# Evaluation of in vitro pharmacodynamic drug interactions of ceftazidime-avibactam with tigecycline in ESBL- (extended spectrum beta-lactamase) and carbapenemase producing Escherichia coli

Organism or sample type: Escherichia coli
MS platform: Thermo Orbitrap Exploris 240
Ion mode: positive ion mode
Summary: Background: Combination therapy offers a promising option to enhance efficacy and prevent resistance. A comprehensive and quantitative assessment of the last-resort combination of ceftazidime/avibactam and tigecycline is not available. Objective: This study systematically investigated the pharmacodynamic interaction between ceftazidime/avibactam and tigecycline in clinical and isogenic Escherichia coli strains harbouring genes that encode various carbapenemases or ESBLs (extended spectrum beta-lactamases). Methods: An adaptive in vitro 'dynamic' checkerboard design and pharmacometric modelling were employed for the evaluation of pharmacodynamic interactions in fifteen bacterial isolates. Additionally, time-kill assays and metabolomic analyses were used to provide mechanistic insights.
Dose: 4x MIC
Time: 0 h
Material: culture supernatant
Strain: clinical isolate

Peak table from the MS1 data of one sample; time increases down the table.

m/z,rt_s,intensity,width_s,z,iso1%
120.0806,772,1.6e6,401,-,-
150.0581,772,2.6e6,5,-,-
104.0704,772,2.2e6,190,-,-
192.0865,772,7.7e5,8,1,8
245.0766,773,1.2e6,6,1,10
258.1446,774,5.1e5,7,-,-
386.2144,775,1.6e6,6,1,16
374.2144,775,1.1e6,6,-,-
416.7478,775,5.3e5,8,2,37
310.1870,776,3.5e6,5,1,15
227.1137,776,9.9e5,7,-,-
221.0766,776,6.6e5,5,-,-
143.1051,776,6.0e5,5,-,-
150.0581,777,2.8e6,4,-,-
158.0921,777,2.3e6,3,-,-
285.2030,777,1.4e6,5,1,16
278.1529,777,6.7e5,5,-,-
175.1124,778,1.8e6,8,-,-
175.1116,778,6.9e5,5,-,-
166.0860,779,5.1e6,79,-,-
86.0963,779,5.0e6,12,-,-
70.0650,779,4.5e6,56,1,6
72.0806,779,3.1e6,7,-,-
175.0864,779,9.0e5,3,-,-
364.1347,779,5.9e5,6,1,19
355.2503,780,7.2e5,6,-,-
523.3415,781,4.5e6,6,1,14
130.0973,781,1.9e6,7,1,5
697.4525,781,1.7e6,6,1,31
157.1082,781,1.5e6,7,-,-
60.0555,781,8.1e5,6,-,-
112.0867,781,6.5e5,8,-,-
180.1353,781,6.5e5,8,-,-
512.2931,782,5.8e5,6,1,19
371.2121,783,5.2e5,7,-,-
633.8394,783,5.1e5,7,-,-
175.1244,783,2.9e6,8,1,5
399.2380,783,2.3e6,9,1,15
197.1006,783,8.2e5,9,-,-
175.1275,783,8.1e5,7,-,-
